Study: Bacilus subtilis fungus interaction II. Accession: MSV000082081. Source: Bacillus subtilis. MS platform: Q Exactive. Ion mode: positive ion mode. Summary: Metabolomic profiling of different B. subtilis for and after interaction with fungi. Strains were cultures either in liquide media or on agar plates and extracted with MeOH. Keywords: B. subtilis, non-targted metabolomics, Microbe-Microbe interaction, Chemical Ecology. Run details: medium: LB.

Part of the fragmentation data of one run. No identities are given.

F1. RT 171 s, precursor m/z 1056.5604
(86.0964 8.0); (102.0550 2.5); (127.0867 10.1); (132.1025 2.2); (155.0818 61.2); (169.0968 2.3); (185.1649 5.3); (186.1236 13.9); (187.0711 6.9); (197.1283 7.9); (214.1186 2.6); (215.1402 2.7); (243.1356 3.3); (254.1507 2.8); (256.1297 16.5); (284.1240 100.0); (300.1556 5.8); (351.2014 4.1); (369.2152 23.0); (383.1958 2.5); (397.2094 31.8); (468.2828 2.4); (496.2765 5.9); (625.3195 6.0); (843.4441 20.1)

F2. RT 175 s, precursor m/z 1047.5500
(81.9722 2.1); (104.0755 2.1); (198.8154 2.0); (331.7959 2.2); (465.1587 2.1); (508.2335 2.4); (534.3047 12.1); (542.2532 2.2); (595.2472 2.8); (647.3889 12.5); (692.4077 4.4); (775.4462 3.3); (849.4229 3.6); (918.4955 4.9); (1032.1744 2.7); (1047.5510 100.0)

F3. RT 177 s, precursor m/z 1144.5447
(156.0414 5.1); (289.0512 5.5); (296.0985 6.9); (347.2064 8.4); (359.2043 12.4); (369.1877 35.2); (484.2151 6.6); (523.2626 8.4); (743.6008 5.9); (794.5698 6.7); (865.4617 8.5); (1144.5397 100.0)

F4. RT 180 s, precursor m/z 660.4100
(86.0966 4.4); (110.0714 8.4); (116.0707 3.9); (183.1493 9.7); (194.1290 100.0); (211.1445 10.1); (221.1398 4.7); (229.1543 3.3); (234.1245 2.1); (289.2016 4.5); (307.2126 43.7); (326.2075 3.3); (335.2079 36.7); (545.3470 2.3); (660.4113 8.4)

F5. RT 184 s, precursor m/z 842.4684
(120.0810 5.4); (156.1386 96.0); (169.0972 2.9); (199.1080 44.6); (215.1375 3.6); (217.1335 35.1); (227.1031 56.9); (227.1766 26.0); (229.1194 13.6); (245.1298 25.8); (247.1301 5.9); (255.1702 41.6); (326.1703 4.3); (344.1821 100.0); (389.8732 3.6); (470.8060 2.5); (471.2245 4.5); (471.2958 2.8); (491.2531 3.7); (499.2909 5.6); (577.7161 2.8); (588.3054 35.5)

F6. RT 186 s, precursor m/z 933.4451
(110.0715 1.2); (110.9547 0.9); (159.0515 0.8); (183.1498 0.9); (255.1084 0.9); (272.9057 0.9); (273.1183 12.6); (289.0906 1.1); (296.1000 1.4); (330.1417 1.2); (349.3703 0.8); (365.1927 3.1); (381.1895 3.0); (383.2050 1.1); (393.9800 0.8); (409.1825 1.5); (421.1863 1.6); (425.1786 1.5); (427.1931 14.2); (501.2452 6.3); (551.2245 0.8); (655.3234 10.0); (671.3143 3.3); (677.3010 1.0); (683.3204 1.4); (871.4374 1.1); (933.4467 100.0)

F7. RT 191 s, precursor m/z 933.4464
(120.0811 2.1); (188.8917 1.9); (197.1463 1.8); (273.1181 14.0); (294.1838 2.8); (383.2066 3.1); (427.1429 2.1); (427.1925 18.0); (655.3250 4.4); (933.4474 100.0)

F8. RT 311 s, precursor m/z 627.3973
(81.0700 2.1); (84.0810 98.6); (95.0855 3.5); (101.1076 3.2); (103.0392 4.7); (109.1017 4.5); (111.0918 4.0); (129.1024 31.2); (143.9096 2.7); (186.1127 10.7); (203.1393 3.7); (242.9586 2.1); (266.0795 3.7); (283.1047 3.2); (301.1164 3.5); (327.2894 100.0); (368.4529 2.2); (543.1683 2.8); (609.3907 9.2); (627.4002 50.7)

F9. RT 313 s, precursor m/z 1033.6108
(98.9842 100.0); (109.0287 36.3); (124.0292 4.5); (127.0389 69.0); (145.0497 18.1); (155.0108 29.7); (173.0212 46.2); (183.0057 40.4); (207.0056 6.8); (225.0162 8.4); (263.0309 8.5); (278.8073 5.0); (281.0424 8.4); (299.0521 31.1); (317.0612 9.1); (443.0912 8.9); (500.3731 4.5); (661.9006 5.5); (718.8179 5.8); (719.8759 5.9)

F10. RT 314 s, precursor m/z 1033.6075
(98.9843 100.0); (99.0450 5.1); (109.0286 38.6); (114.1361 4.6); (127.0392 89.6); (145.0496 19.0); (155.0106 24.5); (173.0214 43.4); (183.0053 36.8); (207.0051 8.2); (225.0155 6.4); (258.2812 5.0); (263.0313 11.4); (281.0424 22.7); (283.3101 5.5); (299.0522 31.9); (313.7104 4.8); (317.0635 8.8); (394.3057 5.8); (443.0955 11.4)

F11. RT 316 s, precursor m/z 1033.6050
(81.0340 5.5); (98.9842 99.7); (109.0286 44.3); (127.0391 100.0); (145.0503 21.4); (154.8044 4.8); (155.0108 23.9); (173.0211 45.0); (183.0054 43.0); (183.0661 5.3); (207.0054 6.3); (225.0159 24.4); (263.0325 22.1); (281.0426 10.7); (299.0538 40.2); (317.0638 7.1); (447.3513 5.5); (724.3014 5.8); (868.2144 5.9); (920.9910 6.6); (958.9694 6.7)

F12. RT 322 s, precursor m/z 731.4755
(81.0701 4.0); (83.0858 2.4); (86.0967 4.2); (95.0856 4.6); (109.1014 2.8); (125.0000 3.1); (176.9926 3.3); (184.0736 40.6); (185.0772 6.0); (195.0031 100.0); (537.4879 11.0); (559.4726 4.4); (731.4812 7.4)

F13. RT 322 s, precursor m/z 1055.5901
(85.0285 6.7); (176.9927 28.1); (195.0036 44.6); (246.9963 9.5); (265.0073 5.5); (321.0346 29.7); (339.0453 6.6); (483.2939 21.0); (495.6836 5.5); (497.3073 8.5); (501.0941 6.1); (739.5352 63.0); (901.5775 7.2); (1055.5934 100.0)

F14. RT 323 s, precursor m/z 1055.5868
(85.0286 11.2); (97.0288 6.1); (120.9665 8.5); (149.0205 7.9); (176.9925 35.8); (195.0031 43.0); (228.9867 8.4); (246.9977 9.5); (247.1934 5.6); (279.8120 5.5); (321.0355 49.0); (339.0473 12.8); (349.2430 7.1); (463.4122 5.9); (483.2971 13.3); (497.3083 10.2); (501.1009 7.5); (612.9640 6.0); (739.5359 90.3); (772.0328 7.8); (809.9772 6.9); (900.3062 7.1); (901.5832 29.9); (1055.5938 100.0)

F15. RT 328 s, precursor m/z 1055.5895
(85.0285 7.2); (167.0321 6.0); (176.9927 46.3); (195.0033 34.8); (238.8325 7.1); (239.8804 5.7); (246.9987 19.6); (268.2065 5.4); (299.3321 5.8); (312.7919 5.9); (321.0348 40.5); (409.0519 8.6); (483.2928 26.9); (497.3078 9.0); (501.1061 7.3); (553.0338 5.6); (659.3632 7.5); (729.1389 5.9); (739.5335 87.9); (877.9116 6.3); (901.5793 21.0); (1055.5902 100.0)

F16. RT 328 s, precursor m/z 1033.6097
(98.9843 100.0); (109.0286 45.5); (127.0391 65.2); (139.1590 3.8); (145.0500 6.0); (155.0112 29.2); (173.0213 43.2); (183.0058 30.4); (207.0059 4.0); (224.1780 3.2); (225.0167 17.8); (263.0315 7.5); (281.0424 16.6); (299.0526 25.5); (317.0637 5.6); (336.8124 3.8); (443.0990 7.9); (916.0397 4.5)

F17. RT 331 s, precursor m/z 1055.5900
(97.0286 5.3); (127.0398 5.7); (176.9927 25.8); (195.0034 39.5); (228.9875 11.9); (246.9980 8.7); (252.8871 5.5); (321.0352 32.4); (463.1464 5.4); (477.8229 6.6); (483.2920 20.7); (497.3122 6.6); (501.0954 12.4); (739.5361 83.1); (799.3505 6.6); (841.8732 5.8); (901.6016 7.8); (1055.5880 100.0)

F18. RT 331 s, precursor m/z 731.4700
(81.0701 3.2); (83.0857 2.3); (86.0965 9.2); (95.0857 4.3); (109.1014 3.3); (123.1166 2.1); (125.0000 4.9); (176.9921 4.0); (184.0735 71.1); (185.0772 10.5); (195.0030 100.0); (537.4888 10.3); (559.4689 3.1); (731.4799 7.7)

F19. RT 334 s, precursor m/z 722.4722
(95.0853 0.7); (124.9377 11.0); (142.9480 2.0); (167.9799 27.9); (176.9927 3.6); (185.9899 7.8); (226.0218 2.6); (287.1963 2.3); (301.2123 6.1); (341.2692 0.8); (387.1938 0.9); (401.2071 12.1); (415.2219 5.4); (423.1883 6.7); (437.2044 2.6); (466.2306 8.0); (480.2484 2.8); (537.4899 1.2); (581.5400 0.7); (679.4296 1.1); (722.4730 100.0)

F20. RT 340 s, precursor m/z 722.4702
(75.9545 1.2); (97.0376 1.4); (124.9375 10.4); (142.9479 2.7); (167.9800 33.1); (176.9925 1.7); (177.0513 1.5); (185.9906 10.9); (226.0222 2.3); (287.1960 2.3); (301.2113 7.0); (401.2062 16.1); (415.2224 6.7); (415.6954 1.6); (423.1893 3.2); (436.1564 1.5); (466.2313 9.4); (536.7209 1.8); (544.5423 1.5); (679.4257 2.8); (722.4720 100.0)

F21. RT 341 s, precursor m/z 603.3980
(202.1316 0.9); (205.1347 0.8); (223.1443 7.7); (228.1392 2.6); (229.1432 1.2); (246.1488 3.8); (247.1536 2.7); (250.1417 1.2); (252.1236 1.0); (256.1341 0.8); (257.1371 0.9); (269.1497 4.8); (274.1454 1.8); (275.1483 1.1); (279.2091 1.0); (292.1527 5.0); (293.1576 4.9); (307.2012 0.8); (325.2126 8.8); (333.1437 1.2); (335.2696 2.9); (353.2080 1.0); (361.2100 0.7); (371.2048 0.8); (387.2630 0.9); (389.2079 1.1); (409.2703 4.4); (431.2549 0.7); (437.3392 3.1); (483.3283 1.0); (491.2781 3.5); (521.3956 11.2); (521.4637 0.7); (543.3774 30.4); (562.2452 2.7); (603.3918 100.0)

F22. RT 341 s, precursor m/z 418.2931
(144.1801 2.1); (185.8384 2.4); (306.1660 10.9); (377.3215 16.0); (418.2931 100.0)

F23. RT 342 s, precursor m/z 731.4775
(81.0702 2.5); (86.0965 2.8); (95.0856 4.7); (109.1014 3.1); (176.9924 3.5); (184.0736 30.7); (189.8832 2.4); (195.0030 100.0); (204.1704 2.0); (537.4886 5.0); (644.0389 2.6); (698.3067 2.5); (731.4789 15.8)

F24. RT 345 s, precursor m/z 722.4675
(124.9371 7.1); (167.9801 34.6); (282.1704 8.4); (310.1631 7.9); (395.4314 6.8); (423.1911 8.1); (466.2338 12.4); (722.4739 100.0)

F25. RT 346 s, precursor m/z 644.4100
(86.8897 0.7); (91.9252 1.0); (112.1118 0.9); (123.0513 0.8); (143.9002 0.9); (154.9951 0.8); (199.1196 0.8); (208.1493 0.9); (256.1333 1.3); (281.0820 0.9); (320.1494 1.6); (360.1423 8.3); (420.1601 1.5); (472.2679 22.2); (532.2872 8.1); (584.3928 22.2); (644.4136 100.0)

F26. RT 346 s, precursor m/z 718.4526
(109.1016 1.9); (159.0798 1.8); (187.0774 1.6); (195.0030 17.6); (196.0073 2.2); (242.1544 9.2); (243.1386 1.9); (260.1641 10.3); (261.1468 1.8); (270.1485 13.2); (272.1637 1.7); (288.1579 13.4); (293.1733 2.0); (298.1429 2.2); (316.1543 6.5); (334.1670 6.4); (352.1761 2.2); (486.2850 3.7); (520.2926 1.8); (542.3402 3.1); (546.3055 2.8); (598.4062 7.9); (602.3689 2.0); (650.5213 1.7); (658.4279 20.3); (718.4505 100.0)

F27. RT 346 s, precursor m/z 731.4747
(81.0700 3.1); (95.0855 4.9); (120.9699 2.6); (184.0739 13.9); (195.0031 100.0); (216.0336 2.9); (363.9268 3.0); (537.4854 11.9); (559.3326 5.0); (671.4557 17.3); (704.5667 3.1); (731.4777 47.7)

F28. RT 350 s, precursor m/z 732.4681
(195.0029 20.7); (233.1541 2.2); (242.1548 3.0); (260.1647 16.7); (288.1604 8.6); (306.1691 22.8); (324.1810 2.8); (500.2974 4.5); (560.3190 3.8); (612.4265 3.5); (672.4500 17.6); (732.4672 100.0)

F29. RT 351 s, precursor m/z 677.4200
(161.0971 3.5); (187.0755 3.2); (207.1011 2.9); (233.0798 3.7); (279.0870 6.8); (321.0418 2.8); (357.0563 3.5); (393.1550 5.6); (505.2770 27.3); (565.3047 4.6); (600.3810 3.4); (617.4034 23.4); (677.4246 100.0)

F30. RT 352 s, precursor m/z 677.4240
(273.2526 2.6); (310.0361 3.0); (453.1684 3.0); (456.8343 3.1); (505.2780 13.8); (565.2993 3.4); (617.4001 25.1); (677.4243 100.0)

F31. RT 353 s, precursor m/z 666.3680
(147.1171 3.9); (223.0519 15.2); (241.0618 2.3); (271.2064 4.1); (279.1141 7.3); (335.1763 3.7); (423.2181 2.1); (433.1597 3.7); (453.1231 3.8); (509.1851 19.7); (565.2505 7.8); (621.3112 100.0)

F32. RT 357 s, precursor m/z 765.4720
(91.9306 3.7); (219.1022 6.9); (237.1124 7.5); (247.0981 7.6); (265.1068 17.0); (283.1169 30.4); (295.9616 3.9); (521.3970 100.0); (536.5043 4.3); (705.4545 8.4); (765.4727 79.1)

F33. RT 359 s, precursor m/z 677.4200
(79.0366 2.6); (84.9026 2.4); (96.9208 2.6); (98.0977 2.5); (136.1209 2.7); (175.0745 2.8); (187.0759 5.0); (189.0911 4.6); (191.0704 12.3); (193.0864 3.9); (205.0866 9.3); (207.1010 3.8); (209.0816 4.0); (215.0706 9.9); (217.0871 4.1); (219.0657 10.9); (233.0801 21.6); (235.0974 5.9); (237.0755 31.9); (237.1102 2.8); (251.0921 10.8); (255.0862 14.9); (261.0757 11.8); (266.1490 2.6); (279.0863 38.4); (289.1441 4.6); (293.1728 11.7); (297.0970 14.7); (505.2747 11.5); (561.3361 5.4); (565.3013 4.4); (617.4048 14.2); (677.4245 100.0)

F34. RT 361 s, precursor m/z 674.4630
(79.9616 2.7); (115.1332 4.2); (134.1268 2.8); (149.0592 3.2); (171.0650 3.7); (230.1174 7.0); (248.1292 3.5); (276.1234 4.1); (279.1566 3.7); (293.1711 4.6); (294.1328 49.4); (309.1312 3.7); (312.1440 15.6); (335.2192 63.5); (360.3239 3.3); (361.2366 7.2); (391.2821 42.0); (421.2575 35.2); (477.3182 14.0); (674.4605 100.0)

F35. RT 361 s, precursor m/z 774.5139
(215.1447 1.1); (233.1544 1.2); (242.1548 10.9); (243.1379 4.2); (244.1692 3.4); (249.1085 1.1); (260.1644 9.1); (261.1495 2.0); (270.1487 11.8); (288.1589 17.4); (298.1432 1.5); (306.1704 8.6); (316.1554 9.7); (334.1655 12.4); (352.1761 5.9); (387.8859 1.0); (430.2203 4.7); (459.2714 2.0); (490.2466 1.4); (542.3413 6.6); (598.4020 1.1); (602.3669 8.3); (631.2003 1.1); (654.4697 7.2); (658.4286 1.3); (714.4947 17.5); (774.5129 100.0)

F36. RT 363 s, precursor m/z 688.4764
(150.0916 0.7); (174.1279 0.6); (216.1387 7.0); (217.1231 2.1); (218.1542 0.6); (234.1486 4.1); (244.1332 11.0); (249.1099 2.7); (262.1443 5.1); (272.1283 2.1); (280.1545 3.5); (280.7957 0.5); (290.1388 6.9); (305.1728 3.7); (308.1492 11.4); (326.1621 0.6); (400.2454 0.6); (404.2034 6.0); (433.2593 1.0); (460.2674 0.9); (464.2308 0.7); (516.3306 14.3); (572.3928 3.0); (576.3530 4.3); (628.4553 17.3); (688.4768 100.0)

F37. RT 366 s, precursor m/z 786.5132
(113.1395 0.9); (226.1594 1.2); (227.1438 1.2); (254.1535 11.4); (255.1378 1.3); (272.1644 7.4); (273.1480 3.6); (282.1481 8.5); (300.1594 19.2); (302.1760 1.0); (310.1443 2.1); (318.1698 8.8); (328.1555 5.4); (346.1650 20.1); (364.1763 8.4); (376.0627 0.9); (442.2250 4.0); (498.2854 1.2); (531.2854 1.4); (554.3445 6.0); (614.3682 5.5); (666.4731 4.6); (674.3781 1.2); (726.4895 14.6); (786.5132 100.0)

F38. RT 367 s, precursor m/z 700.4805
(81.0704 1.1); (95.0854 1.0); (97.1012 1.0); (120.9662 21.5); (123.1172 0.7); (164.0086 29.2); (173.0606 1.3); (183.0652 1.4); (201.1274 1.7); (228.1394 6.6); (230.1545 1.3); (246.1495 3.9); (256.1329 11.6); (261.1095 1.5); (274.1439 7.8); (284.1285 1.3); (292.1559 4.5); (302.1387 5.7); (307.0467 0.9); (320.1493 24.2); (416.2044 4.8); (528.3298 10.2); (537.4860 9.2); (559.4697 11.3); (588.3518 3.4); (640.4552 12.2); (657.4481 6.6); (700.4783 100.0)

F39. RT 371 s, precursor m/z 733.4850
(88.0808 4.0); (113.0656 3.7); (195.0035 16.6); (242.7701 4.4); (251.0905 4.6); (279.0866 4.7); (313.2035 3.8); (368.2603 3.8); (449.2119 8.4); (561.3409 26.8); (575.2842 4.7); (580.6045 4.5); (673.4650 27.4); (733.4862 100.0)

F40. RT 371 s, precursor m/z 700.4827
(81.0700 2.9); (83.0857 3.4); (95.0856 10.1); (109.1016 4.2); (120.9662 80.4); (126.8583 2.3); (145.9982 2.6); (164.0085 86.3); (196.8917 3.0); (201.1274 2.8); (216.8860 2.4); (247.1344 2.9); (256.1329 18.1); (274.1437 11.5); (291.9533 3.0); (320.1491 12.2); (333.0388 2.6); (416.2056 3.5); (528.3294 12.6); (537.4887 32.6); (559.4675 22.9); (588.3524 10.1); (640.4537 15.2); (657.4477 11.2); (700.4782 100.0)
